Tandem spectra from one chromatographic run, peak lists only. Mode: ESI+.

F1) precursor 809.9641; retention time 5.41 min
m/e,RA
195.113,0.04
200.139,0.07
263.139,0.37
264.141,0.06
360.192,1.00
361.195,0.24
409.244,0.04
638.347,0.07

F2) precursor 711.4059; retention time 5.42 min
m/e,RA
199.108,0.46
227.103,0.64
229.117,0.27
298.178,0.30
344.182,1.00
345.185,0.18
397.246,0.36
455.267,0.20
496.313,0.30
583.324,0.38

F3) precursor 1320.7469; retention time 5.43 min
m/e,RA
296.196,0.10
455.264,0.07
492.315,0.07
583.324,0.18
849.521,0.09
926.495,0.48
927.499,0.25
977.576,0.19
978.580,0.10
1320.747,1.00

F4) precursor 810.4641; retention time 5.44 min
m/e,RA
200.140,0.06
263.139,0.37
264.142,0.07
360.193,1.00
361.197,0.20
638.353,0.06

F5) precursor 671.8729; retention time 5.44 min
m/e,RA
169.134,0.51
197.129,0.91
199.107,0.28
227.102,0.44
296.197,0.88
344.182,1.00
345.184,0.21
395.265,0.27
455.265,0.25
583.326,0.27

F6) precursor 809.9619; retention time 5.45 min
m/e,RA
200.137,0.07
228.135,0.04
229.152,0.06
244.131,0.10
263.138,0.37
264.141,0.06
308.196,0.04
360.191,1.00
361.194,0.23
638.350,0.07

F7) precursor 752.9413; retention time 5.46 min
m/e,RA
183.147,0.07
211.142,0.09
229.156,0.16
244.130,0.07
263.138,0.64
264.141,0.07
308.198,0.08
360.192,1.00
361.194,0.30
751.429,0.09

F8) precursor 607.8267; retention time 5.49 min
m/e,RA
136.074,0.50
155.081,0.43
183.149,1.00
213.086,0.94
217.135,0.39
235.146,0.41
245.125,0.76
337.223,0.76
344.181,1.00
365.220,0.76

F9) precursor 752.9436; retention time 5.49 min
m/e,RA
183.147,0.11
211.145,0.14
229.154,0.37
230.113,0.10
263.140,0.42
360.192,1.00
361.195,0.23
383.230,0.09
622.030,0.08
751.437,0.08

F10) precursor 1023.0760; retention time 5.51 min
m/e,RA
263.137,0.17
340.162,0.05
360.192,1.00
361.196,0.23
453.245,0.04
459.259,0.05
653.361,0.12
654.360,0.05

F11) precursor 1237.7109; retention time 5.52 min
m/e,RA
342.180,0.13
344.185,0.14
455.267,0.16
583.325,0.36
766.485,0.17
894.544,0.53
895.547,0.34
926.496,0.77
927.499,0.40
1237.715,1.00

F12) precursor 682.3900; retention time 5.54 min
m/e,RA
197.128,0.26
211.144,0.19
226.120,0.23
229.151,0.21
263.140,0.77
296.197,0.18
340.161,0.34
344.181,0.23
360.193,1.00
453.241,0.22

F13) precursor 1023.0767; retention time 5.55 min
m/e,RA
263.139,0.15
340.160,0.04
360.192,1.00
361.195,0.19
453.240,0.04
459.257,0.05
653.364,0.12
654.359,0.05

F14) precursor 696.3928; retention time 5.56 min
m/e,RA
200.139,0.42
217.134,0.13
228.134,0.12
245.114,1.00
246.118,0.12
342.180,0.18
455.266,0.22
583.323,0.34
584.333,0.12
638.347,0.16

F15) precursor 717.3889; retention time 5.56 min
m/e,RA
169.133,0.36
229.155,0.22
245.114,1.00
310.142,0.21
326.209,0.19
342.182,0.21
381.214,0.23
409.210,0.40
508.276,0.31
583.324,0.50

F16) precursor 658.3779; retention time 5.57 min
m/e,RA
120.079,0.10
197.126,0.11
211.143,0.12
217.132,0.20
245.114,1.00
342.183,0.23
427.276,0.18
455.266,0.18
583.323,0.29
638.346,0.10

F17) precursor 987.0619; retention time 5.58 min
m/e,RA
245.113,1.00
246.118,0.11
342.184,0.10
373.172,0.07
455.264,0.11
583.325,0.34
584.328,0.15
751.435,0.06
827.428,0.28
828.428,0.11

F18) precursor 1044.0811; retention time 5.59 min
m/e,RA
245.113,1.00
246.117,0.12
342.182,0.06
355.163,0.07
455.265,0.08
583.324,0.35
584.328,0.12
827.429,0.47
828.431,0.20
1032.604,0.08

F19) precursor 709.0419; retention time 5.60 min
m/e,RA
155.117,0.17
183.112,0.17
200.139,1.00
228.132,0.19
229.156,0.17
245.112,0.24
633.000,0.33
633.334,0.31
633.662,0.16
634.001,0.15

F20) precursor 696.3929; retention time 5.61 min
m/e,RA
200.139,0.48
228.135,0.11
245.114,1.00
246.118,0.11
342.182,0.24
455.267,0.22
472.292,0.12
583.323,0.30
584.325,0.14
638.350,0.17

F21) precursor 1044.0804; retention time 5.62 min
m/e,RA
245.113,1.00
246.116,0.13
342.181,0.07
373.170,0.07
455.266,0.09
583.323,0.33
584.326,0.12
638.349,0.06
827.426,0.42
828.428,0.19

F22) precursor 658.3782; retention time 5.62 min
m/e,RA
120.080,0.18
183.149,0.13
197.130,0.13
211.143,0.14
217.133,0.15
245.115,1.00
342.180,0.34
455.265,0.24
583.323,0.34
584.330,0.14

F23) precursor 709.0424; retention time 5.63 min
m/e,RA
183.149,0.31
200.140,1.00
201.142,0.24
211.144,0.20
229.154,0.28
230.112,0.19
245.113,0.45
633.004,0.40
633.332,0.42
633.658,0.27

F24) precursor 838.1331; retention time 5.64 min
m/e,RA
245.113,1.00
340.162,0.14
453.245,0.16
455.266,0.13
583.323,0.31
584.328,0.12
653.362,0.14
821.417,0.24
822.422,0.12
827.424,0.13

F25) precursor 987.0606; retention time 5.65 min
m/e,RA
245.114,1.00
246.116,0.09
342.182,0.09
455.265,0.09
472.290,0.07
583.324,0.30
584.322,0.12
751.435,0.07
827.429,0.19
828.435,0.12

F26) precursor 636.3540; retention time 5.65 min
m/e,RA
199.106,0.41
211.143,0.35
217.133,0.40
219.150,0.44
227.103,0.68
229.118,0.37
245.127,0.32
344.180,1.00
455.264,0.31
583.329,0.32

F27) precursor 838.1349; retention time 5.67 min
m/e,RA
245.114,1.00
340.161,0.15
453.246,0.16
455.266,0.13
583.323,0.35
584.326,0.13
653.362,0.19
821.417,0.27
822.422,0.14
827.426,0.14

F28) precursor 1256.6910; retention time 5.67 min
m/e,RA
245.113,0.78
373.174,0.12
455.265,0.13
583.325,0.57
584.327,0.20
653.362,0.49
654.365,0.17
827.428,1.00
828.433,0.47
926.496,0.12

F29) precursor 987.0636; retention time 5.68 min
m/e,RA
245.114,1.00
246.117,0.13
342.181,0.10
355.166,0.07
455.266,0.11
472.293,0.06
583.324,0.31
584.327,0.11
827.428,0.24
828.431,0.14

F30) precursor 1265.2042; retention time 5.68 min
m/e,RA
245.114,0.80
340.159,0.15
453.246,0.18
455.264,0.15
583.324,0.52
635.350,0.14
653.361,0.52
654.357,0.14
827.427,1.00
828.430,0.45

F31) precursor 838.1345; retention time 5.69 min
m/e,RA
245.114,1.00
340.163,0.17
342.181,0.15
453.246,0.14
455.265,0.16
583.326,0.34
653.362,0.18
821.416,0.34
822.419,0.15
827.427,0.14

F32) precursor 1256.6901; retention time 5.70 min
m/e,RA
245.114,0.89
373.171,0.13
455.267,0.16
583.323,0.61
584.325,0.21
653.359,0.43
827.429,1.00
828.431,0.49
829.432,0.17
926.496,0.12

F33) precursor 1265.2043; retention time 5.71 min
m/e,RA
245.114,0.77
246.116,0.13
455.268,0.18
583.325,0.59
584.332,0.21
653.361,0.42
654.356,0.17
827.427,1.00
828.429,0.39
926.504,0.15

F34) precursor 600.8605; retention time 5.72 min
m/e,RA
120.081,0.10
127.085,0.13
155.082,0.18
183.146,0.13
211.143,0.10
223.156,0.14
229.156,1.00
245.131,0.11
251.149,0.14
348.202,0.16

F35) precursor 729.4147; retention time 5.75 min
m/e,RA
199.108,0.40
200.139,0.96
227.103,0.55
228.134,0.28
342.182,0.39
344.183,1.00
455.264,0.36
583.325,0.95
584.329,0.34
638.352,0.34

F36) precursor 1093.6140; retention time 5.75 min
m/e,RA
227.103,0.20
344.182,1.00
345.186,0.17
472.242,0.09
583.324,0.25
584.327,0.07
865.480,0.07
926.494,0.51
927.499,0.26
928.500,0.08

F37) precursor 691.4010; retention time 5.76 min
m/e,RA
183.148,0.32
199.109,0.54
227.101,0.74
245.128,0.27
342.179,0.51
344.181,0.95
455.267,0.41
472.290,0.30
583.327,1.00
584.328,0.39

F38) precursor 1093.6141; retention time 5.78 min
m/e,RA
227.103,0.22
344.182,1.00
345.185,0.18
472.239,0.08
583.324,0.26
584.326,0.10
926.494,0.46
927.497,0.25
928.500,0.07
1032.605,0.07

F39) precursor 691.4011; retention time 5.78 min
m/e,RA
199.106,0.39
211.143,0.29
217.131,0.31
227.104,0.53
342.181,0.40
344.181,1.00
455.264,0.55
472.293,0.33
583.324,0.86
584.330,0.36

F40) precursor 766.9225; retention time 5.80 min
m/e,RA
169.133,0.47
227.103,0.38
310.140,0.34
344.182,0.79
381.214,0.47
409.208,1.00
455.266,0.25
508.277,0.76
583.324,0.73
584.326,0.27

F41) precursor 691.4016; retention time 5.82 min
m/e,RA
199.107,0.37
227.103,0.76
245.129,0.42
342.182,0.41
344.182,0.94
427.269,0.28
455.263,0.36
472.293,0.30
583.324,1.00
584.326,0.49

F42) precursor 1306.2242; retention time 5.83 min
m/e,RA
227.103,0.14
344.182,1.00
345.185,0.19
583.324,0.39
653.362,0.37
654.364,0.15
926.495,0.86
927.498,0.45
928.499,0.14
1032.602,0.12

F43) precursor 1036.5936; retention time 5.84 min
m/e,RA
199.109,0.08
227.103,0.23
342.181,0.07
344.182,1.00
345.185,0.23
455.265,0.09
583.324,0.27
584.328,0.09
926.496,0.31
927.498,0.16

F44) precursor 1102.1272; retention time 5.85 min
m/e,RA
227.103,0.21
344.182,1.00
345.183,0.16
472.239,0.10
583.325,0.24
584.320,0.08
926.495,0.39
927.497,0.23
990.546,0.13
991.042,0.11

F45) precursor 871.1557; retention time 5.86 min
m/e,RA
199.108,0.22
227.103,0.42
340.162,0.22
342.184,0.22
344.183,1.00
345.185,0.21
453.245,0.22
455.264,0.21
583.324,0.47
584.324,0.22

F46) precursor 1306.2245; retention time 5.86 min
m/e,RA
227.099,0.17
344.181,1.00
345.187,0.18
583.324,0.35
584.328,0.14
636.350,0.14
653.361,0.25
654.359,0.15
926.492,0.73
927.499,0.44

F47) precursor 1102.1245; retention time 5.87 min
m/e,RA
227.103,0.26
344.182,0.83
345.184,0.19
583.325,0.31
594.326,0.25
926.495,0.34
927.501,0.18
1083.546,1.00
1084.549,0.53
1085.555,0.20

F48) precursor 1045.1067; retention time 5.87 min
m/e,RA
227.104,0.22
229.154,0.07
245.116,0.09
344.182,1.00
345.182,0.16
472.240,0.07
583.323,0.23
584.326,0.09
926.492,0.26
927.496,0.13

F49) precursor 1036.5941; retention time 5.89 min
m/e,RA
199.109,0.09
227.104,0.29
245.114,0.12
344.182,1.00
345.185,0.22
472.239,0.11
583.324,0.31
584.327,0.10
926.497,0.36
927.497,0.13

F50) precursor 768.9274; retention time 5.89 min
m/e,RA
200.138,0.22
217.132,0.29
227.102,0.39
228.133,0.23
229.151,0.55
245.113,1.00
342.182,0.22
344.182,0.46
455.265,0.30
583.323,0.70

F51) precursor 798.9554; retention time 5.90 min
m/e,RA
211.144,0.46
227.104,0.49
229.118,0.35
245.113,0.35
263.137,0.32
310.211,0.48
342.183,0.34
344.183,0.92
360.193,1.00
583.325,0.70

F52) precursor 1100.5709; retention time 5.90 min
m/e,RA
337.224,0.05
344.181,0.13
365.221,0.09
609.337,0.07
719.339,0.05
839.428,0.05
1055.547,0.05
1083.545,1.00
1084.551,0.55
1085.554,0.18

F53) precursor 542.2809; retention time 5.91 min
m/e,RA
136.075,0.78
155.082,0.55
183.150,0.88
187.107,0.41
213.086,1.00
217.132,0.67
229.153,0.48
245.128,0.45
284.165,0.55
312.156,0.44

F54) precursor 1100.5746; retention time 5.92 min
m/e,RA
227.102,0.07
337.227,0.07
344.181,0.22
583.324,0.11
839.429,0.07
926.493,0.07
1055.549,0.07
1083.545,1.00
1084.548,0.62
1085.556,0.20

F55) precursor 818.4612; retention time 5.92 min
m/e,RA
183.148,0.14
199.108,0.23
227.102,0.48
229.154,0.21
245.127,0.14
344.182,1.00
345.187,0.21
455.265,0.20
583.332,0.27
710.423,0.32

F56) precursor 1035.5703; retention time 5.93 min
m/e,RA
229.153,0.23
245.113,1.00
246.119,0.15
344.181,0.20
583.322,0.48
584.338,0.19
638.348,0.31
827.427,0.42
828.433,0.20
1032.604,0.23

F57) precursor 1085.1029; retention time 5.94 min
m/e,RA
227.102,0.19
337.225,0.15
344.182,1.00
365.220,0.16
583.324,0.35
638.350,0.24
926.495,0.39
927.501,0.21
1032.602,0.17
1083.548,0.75

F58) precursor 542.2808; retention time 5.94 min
m/e,RA
136.077,0.42
155.082,0.45
183.148,0.68
185.095,0.28
213.087,1.00
217.135,0.55
245.127,0.33
261.125,0.36
312.156,0.83
337.226,0.41

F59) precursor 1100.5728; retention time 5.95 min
m/e,RA
337.225,0.08
344.182,0.07
365.219,0.10
577.298,0.05
609.341,0.08
719.346,0.05
839.429,0.05
1083.545,1.00
1084.547,0.67
1085.551,0.18

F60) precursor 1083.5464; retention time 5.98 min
m/e,RA
227.104,0.10
312.155,0.10
337.224,0.19
344.181,0.27
365.219,0.16
583.323,0.32
609.343,0.12
839.436,0.10
926.492,0.18
1083.548,1.00

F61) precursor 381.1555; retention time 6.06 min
m/e,RA
105.034,1.00
146.035,0.17
154.123,0.08
186.103,0.14
195.052,0.10
212.048,0.11
238.096,0.13
266.129,0.18
297.139,0.15
381.161,0.19

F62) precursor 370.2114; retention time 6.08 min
m/e,RA
188.046,0.20
189.050,0.12
206.052,0.17
229.158,0.08
236.081,0.09
273.133,1.00
274.135,0.10
301.137,0.13
306.123,0.22
324.129,0.15

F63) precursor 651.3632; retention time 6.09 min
m/e,RA
183.148,0.52
211.143,0.41
212.150,0.12
213.075,0.22
231.089,0.21
298.167,1.00
299.167,0.13
326.163,0.39
326.210,0.19
423.216,0.12

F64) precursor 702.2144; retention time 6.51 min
m/e,RA
223.064,0.64
281.050,0.29
285.009,0.26
299.062,0.52
341.018,0.29
355.070,1.00
356.070,0.41
359.027,0.28
371.104,0.26
429.089,0.25

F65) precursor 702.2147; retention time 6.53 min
m/e,RA
223.064,0.38
281.051,0.25
285.009,0.24
299.061,0.36
341.019,0.27
355.071,1.00
356.070,0.36
359.027,0.25
371.103,0.31
429.090,0.29

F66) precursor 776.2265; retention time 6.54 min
m/e,RA
223.065,0.19
281.051,0.24
299.062,0.28
341.019,0.19
355.069,1.00
356.070,0.47
357.073,0.16
359.030,0.27
371.100,0.27
372.103,0.15

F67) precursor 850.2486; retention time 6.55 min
m/e,RA
223.066,0.22
281.051,0.28
299.062,0.25
341.020,0.26
355.071,1.00
356.074,0.39
357.066,0.16
359.031,0.24
371.102,0.31
429.094,0.27

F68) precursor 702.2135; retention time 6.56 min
m/e,RA
223.065,0.35
281.053,0.21
285.013,0.26
299.062,0.29
341.017,0.29
355.069,1.00
356.071,0.23
357.068,0.19
359.030,0.25
371.100,0.22

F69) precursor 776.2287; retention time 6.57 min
m/e,RA
223.066,0.19
281.052,0.19
299.059,0.26
341.019,0.16
355.069,1.00
356.070,0.38
357.071,0.17
359.028,0.23
371.100,0.34
429.088,0.21

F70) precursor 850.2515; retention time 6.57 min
m/e,RA
223.064,0.31
281.050,0.29
299.060,0.30
341.016,0.26
355.070,1.00
356.074,0.36
357.069,0.24
359.029,0.28
371.101,0.33
429.090,0.37

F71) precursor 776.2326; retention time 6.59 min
m/e,RA
223.065,0.32
281.051,0.27
299.062,0.36
341.019,0.26
355.071,1.00
356.072,0.37
357.070,0.17
359.028,0.31
371.102,0.29
429.090,0.22

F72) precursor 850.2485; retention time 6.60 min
m/e,RA
223.064,0.30
299.065,0.17
341.021,0.17
355.072,1.00
356.070,0.29
357.070,0.14
359.030,0.23
371.103,0.34
372.102,0.11
429.090,0.27

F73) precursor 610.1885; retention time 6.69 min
m/e,RA
147.065,0.23
221.083,0.18
239.097,0.33
266.998,0.33
281.052,0.48
299.062,0.36
310.313,0.25
355.072,1.00
356.070,0.33
357.068,0.19

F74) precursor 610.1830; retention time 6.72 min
m/e,RA
149.043,0.18
221.085,0.37
239.097,0.39
267.003,0.33
281.049,0.28
285.012,0.24
299.065,0.28
355.069,1.00
356.073,0.32
400.986,0.25

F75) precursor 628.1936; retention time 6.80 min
m/e,RA
223.064,0.50
225.044,0.22
267.000,0.23
281.052,0.25
285.010,0.26
299.063,0.38
355.070,1.00
356.071,0.30
357.071,0.18
371.102,0.15

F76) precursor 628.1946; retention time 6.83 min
m/e,RA
149.044,0.25
223.064,0.68
225.045,0.26
267.002,0.33
281.051,0.40
285.009,0.47
299.062,0.50
355.071,1.00
356.070,0.47
357.066,0.24

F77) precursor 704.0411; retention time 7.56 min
m/e,RA
136.080,0.06
392.857,0.05
443.747,0.05
446.792,0.06
516.783,0.06
526.724,0.06
603.940,0.05
621.978,0.06
644.013,1.00
645.012,0.23

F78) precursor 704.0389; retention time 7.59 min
m/e,RA
85.084,0.09
176.064,0.06
251.158,0.06
339.997,0.06
416.218,0.06
476.802,0.07
477.713,0.08
582.014,0.10
644.016,1.00
644.998,0.13

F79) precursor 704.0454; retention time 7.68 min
m/e,RA
167.037,0.04
258.898,0.05
330.993,0.04
507.060,0.05
540.000,0.06
602.026,0.09
644.008,1.00
645.016,0.26

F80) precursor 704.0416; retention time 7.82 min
m/e,RA
135.000,0.07
324.917,0.05
420.826,0.05
431.954,0.05
516.934,0.05
578.692,0.05
601.972,0.06
602.031,0.08
644.012,1.00
645.021,0.21

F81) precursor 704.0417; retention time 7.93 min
m/e,RA
602.026,0.07
622.031,0.05
644.013,1.00
645.008,0.11

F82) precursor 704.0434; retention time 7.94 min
m/e,RA
176.071,0.05
366.034,0.05
449.031,0.05
450.777,0.05
602.022,0.05
618.915,0.05
644.011,1.00
645.012,0.17
645.996,0.05
685.990,0.06

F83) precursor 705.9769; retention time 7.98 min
m/e,RA
404.839,0.06
562.008,0.06
602.008,0.06
603.023,0.07
622.027,0.09
622.067,0.08
623.022,0.06
644.013,1.00
645.013,0.17
705.980,0.27

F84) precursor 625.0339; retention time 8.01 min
m/e,RA
477.987,0.05
540.007,0.13
558.017,0.04
622.030,1.00
623.033,0.30

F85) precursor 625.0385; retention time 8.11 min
m/e,RA
477.990,0.06
540.008,0.13
558.019,0.04
622.031,1.00
623.034,0.31

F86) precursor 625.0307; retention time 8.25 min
m/e,RA
477.990,0.04
540.006,0.13
558.020,0.05
622.029,1.00
623.032,0.31

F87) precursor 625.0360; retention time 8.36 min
m/e,RA
477.989,0.05
540.005,0.14
622.028,1.00
623.032,0.30

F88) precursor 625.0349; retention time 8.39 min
m/e,RA
477.989,0.04
540.008,0.12
622.029,1.00
623.033,0.31

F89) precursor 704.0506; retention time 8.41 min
m/e,RA
184.836,0.06
282.957,0.07
295.177,0.06
377.252,0.06
391.868,0.06
602.028,0.07
644.010,1.00
645.013,0.16
646.029,0.07
686.979,0.06

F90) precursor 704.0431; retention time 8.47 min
m/e,RA
84.084,0.06
390.873,0.05
441.422,0.04
461.185,0.04
542.796,0.05
602.031,0.11
643.170,0.05
644.014,1.00
645.009,0.23
646.005,0.04

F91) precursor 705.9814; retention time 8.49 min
m/e,RA
86.098,0.07
138.054,0.05
328.682,0.06
454.009,0.05
602.023,0.11
622.024,0.09
643.883,0.05
644.018,1.00
645.003,0.15
705.989,0.29

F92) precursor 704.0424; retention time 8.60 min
m/e,RA
84.083,0.06
291.988,0.04
324.916,0.04
416.238,0.05
575.951,0.05
602.018,0.07
644.010,1.00
645.021,0.23
646.011,0.07

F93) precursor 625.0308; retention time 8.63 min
m/e,RA
477.990,0.05
540.007,0.11
622.029,1.00
623.032,0.31

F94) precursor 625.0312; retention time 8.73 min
m/e,RA
477.991,0.07
540.008,0.14
558.019,0.04
622.030,1.00
623.033,0.29

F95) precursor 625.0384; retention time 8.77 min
m/e,RA
477.991,0.06
540.006,0.14
558.019,0.05
622.029,1.00
623.032,0.32

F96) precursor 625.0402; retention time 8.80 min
m/e,RA
477.988,0.05
540.007,0.13
558.016,0.04
622.029,1.00
623.032,0.35

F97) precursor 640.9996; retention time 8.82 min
m/e,RA
268.906,0.19
398.892,0.18
482.006,0.20
502.113,0.21
518.006,0.39
539.998,0.20
602.025,1.00

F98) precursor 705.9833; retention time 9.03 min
m/e,RA
224.982,0.05
330.992,0.04
477.995,0.04
582.015,0.05
602.021,0.13
603.014,0.04
639.976,0.04
644.009,1.00
645.005,0.10
705.983,0.20

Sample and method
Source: Staphylococcus aureus
Acquired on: impact
Strain: TCH1516
Time: 2.5 h
Method: positive polarity, MS2
Medium: CA-MHB
Project: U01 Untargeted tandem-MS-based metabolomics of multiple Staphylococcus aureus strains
